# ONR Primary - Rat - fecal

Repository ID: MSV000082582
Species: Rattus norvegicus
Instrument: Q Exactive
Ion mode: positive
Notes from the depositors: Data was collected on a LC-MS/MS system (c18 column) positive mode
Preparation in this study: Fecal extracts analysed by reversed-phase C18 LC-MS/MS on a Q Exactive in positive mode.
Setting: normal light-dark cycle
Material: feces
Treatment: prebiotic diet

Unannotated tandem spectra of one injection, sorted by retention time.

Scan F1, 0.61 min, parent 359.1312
84.081, 287; 86.097, 78; 129.102, 430; 170.138, 48; 359.132, 999

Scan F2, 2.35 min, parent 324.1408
65.079, 50; 72.081, 50; 131.052, 462; 134.944, 59; 193.109, 277; 283.088, 68; 296.195, 76; 324.142, 999

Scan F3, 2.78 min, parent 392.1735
81.887, 31; 140.138, 34; 149.024, 42; 168.218, 33; 211.148, 216; 226.137, 41; 229.159, 509; 247.169, 999; 248.172, 52; 257.153, 42
275.165, 151; 293.174, 253; 392.175, 57

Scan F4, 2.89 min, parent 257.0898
102.969, 50; 126.055, 111; 140.069, 248; 168.067, 78; 170.082, 80; 186.103, 101; 211.149, 71; 242.284, 49; 257.088, 999

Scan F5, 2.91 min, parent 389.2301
151.856, 68; 340.182, 71; 371.224, 113; 389.234, 999

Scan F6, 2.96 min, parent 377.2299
96.091, 56; 291.022, 65; 353.797, 63; 377.233, 999

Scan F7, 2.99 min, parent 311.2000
70.065, 74; 81.070, 58; 83.086, 79; 93.070, 64; 95.085, 56; 105.070, 57; 107.086, 70; 119.085, 68; 131.085, 69; 145.102, 61
158.192, 57; 169.101, 87; 181.022, 52; 186.221, 56; 229.122, 93; 235.147, 50; 239.180, 102; 251.179, 72; 265.159, 78; 275.130, 53
293.137, 77; 293.191, 91; 311.201, 999

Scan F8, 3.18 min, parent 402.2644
81.916, 46; 93.070, 49; 367.224, 58; 402.264, 999

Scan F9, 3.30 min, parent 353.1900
51.000, 70; 51.065, 73; 61.038, 62; 81.070, 115; 95.086, 80; 105.071, 86; 107.086, 114; 109.101, 96; 185.133, 90; 201.192, 72
226.844, 82; 228.062, 121; 287.831, 94; 335.145, 90; 335.183, 107; 353.195, 999

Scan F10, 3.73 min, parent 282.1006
81.070, 39; 93.070, 45; 107.049, 123; 119.085, 42; 121.101, 41; 133.064, 127; 133.101, 32; 147.081, 46; 157.102, 40; 159.081, 31
165.091, 53; 173.096, 38; 185.049, 51; 207.100, 35; 221.154, 40; 237.164, 40; 241.075, 514; 259.085, 999; 260.088, 37; 263.164, 39
277.095, 398

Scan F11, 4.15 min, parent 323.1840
67.054, 31; 81.070, 53; 93.070, 73; 95.086, 83; 104.019, 35; 107.086, 43; 119.086, 35; 133.101, 47; 151.816, 34; 152.938, 37
157.102, 41; 180.102, 46; 259.169, 56; 305.174, 72; 305.226, 41; 323.183, 999

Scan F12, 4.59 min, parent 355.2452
159.117, 31; 269.190, 53; 337.177, 999; 338.181, 119; 355.247, 511

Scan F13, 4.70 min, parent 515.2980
78.975, 186; 93.070, 261; 173.094, 201; 173.850, 179; 187.110, 212; 355.187, 350; 497.288, 999; 502.266, 231

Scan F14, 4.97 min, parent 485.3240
51.895, 78; 56.011, 86; 95.086, 173; 109.101, 176; 119.086, 153; 123.081, 139; 205.128, 106; 304.741, 109; 441.400, 114; 485.329, 999

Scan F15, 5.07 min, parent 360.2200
81.070, 384; 82.073, 230; 93.070, 193; 95.086, 456; 96.089, 290; 107.086, 272; 109.101, 307; 110.105, 280; 119.086, 245; 121.101, 267
122.105, 216; 133.101, 247; 134.105, 191; 135.117, 318; 136.120, 367; 147.117, 272; 148.120, 352; 149.134, 195; 150.136, 228; 161.133, 269
162.136, 425; 163.138, 187; 176.152, 248; 216.183, 195; 323.198, 435; 324.201, 308; 341.210, 254; 360.223, 999

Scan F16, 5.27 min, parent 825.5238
413.266, 196; 435.248, 999; 436.252, 132

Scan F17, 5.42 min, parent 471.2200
80.948, 549; 413.266, 110; 429.230, 41; 435.248, 999; 436.251, 121; 447.242, 82; 448.244, 37; 465.252, 43; 471.220, 48

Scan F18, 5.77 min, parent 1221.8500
435.248, 141; 436.251, 97; 437.263, 999; 438.269, 150

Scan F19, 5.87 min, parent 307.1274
68.890, 56; 92.999, 61; 159.040, 632; 247.002, 67; 307.128, 999

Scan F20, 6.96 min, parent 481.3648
90.977, 102; 345.193, 42; 345.238, 999; 346.242, 162; 430.401, 32; 481.370, 85

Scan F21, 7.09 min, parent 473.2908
57.986, 32; 64.978, 194; 95.085, 33; 121.102, 35; 156.950, 31; 187.112, 999; 188.115, 53; 200.952, 179; 259.993, 35; 269.189, 46
315.196, 38; 353.890, 30

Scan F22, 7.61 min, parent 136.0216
107.086, 110; 136.022, 999

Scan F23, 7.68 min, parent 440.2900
70.983, 58; 90.977, 97; 95.086, 104; 115.946, 60; 154.978, 62; 191.180, 116; 203.180, 85; 218.911, 64; 277.215, 145; 440.285, 999

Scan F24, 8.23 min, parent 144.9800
62.929, 194; 103.956, 127; 121.966, 999; 144.982, 60

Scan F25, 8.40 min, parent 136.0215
65.025, 26; 65.901, 27; 136.022, 999

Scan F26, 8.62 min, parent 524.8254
58.989, 34; 119.897, 50; 184.889, 999; 239.977, 58; 252.877, 480; 320.864, 183; 342.780, 52; 425.941, 46; 490.507, 59

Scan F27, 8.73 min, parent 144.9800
62.929, 176; 103.956, 118; 121.966, 999; 144.982, 56

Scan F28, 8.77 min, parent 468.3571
80.948, 5; 80.975, 5; 186.065, 115; 305.281, 104; 468.358, 999

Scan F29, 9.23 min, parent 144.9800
62.929, 191; 103.956, 134; 121.966, 999; 144.982, 59

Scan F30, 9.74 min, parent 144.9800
62.930, 169; 103.956, 122; 121.966, 999; 144.982, 65

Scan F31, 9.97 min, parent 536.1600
73.047, 140; 91.057, 218; 149.045, 192; 167.056, 453; 168.056, 35; 195.971, 33; 223.064, 59; 225.042, 61; 239.095, 77; 263.957, 32
281.050, 121; 283.030, 72; 299.061, 999; 300.062, 108; 344.977, 137; 359.028, 68; 415.037, 89

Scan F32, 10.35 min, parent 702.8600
62.077, 48; 90.977, 846; 158.964, 715; 160.113, 46; 206.119, 55; 226.952, 999; 362.927, 98; 500.954, 65; 652.390, 51

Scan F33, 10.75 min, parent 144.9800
62.929, 188; 103.956, 122; 121.966, 999; 144.982, 60

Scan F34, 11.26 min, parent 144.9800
62.929, 172; 103.956, 127; 121.966, 999; 144.982, 63

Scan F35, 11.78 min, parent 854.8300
58.902, 38; 64.978, 462; 75.018, 41; 90.977, 182; 101.898, 43; 110.016, 45; 158.964, 48; 163.117, 46; 174.953, 999; 200.952, 672
226.952, 151; 242.940, 285; 310.927, 403; 378.916, 216; 405.067, 50; 446.905, 85; 507.741, 46; 605.187, 45

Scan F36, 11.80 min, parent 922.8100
64.978, 265; 90.977, 409; 102.980, 61; 158.964, 96; 174.953, 999; 200.952, 453; 225.123, 54; 226.952, 210; 235.163, 61; 242.941, 215
252.877, 82; 310.927, 280; 378.915, 106; 446.904, 57; 622.219, 53

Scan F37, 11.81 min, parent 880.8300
64.978, 525; 90.977, 179; 151.996, 48; 158.964, 77; 200.952, 999; 226.951, 54; 336.927, 339; 340.839, 55; 404.916, 81; 406.212, 50
433.481, 55; 483.511, 46; 496.679, 55; 821.135, 56

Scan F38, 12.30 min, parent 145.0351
62.929, 84; 84.960, 250; 97.008, 70; 102.970, 47; 103.956, 63; 121.966, 452; 122.019, 999; 126.955, 43
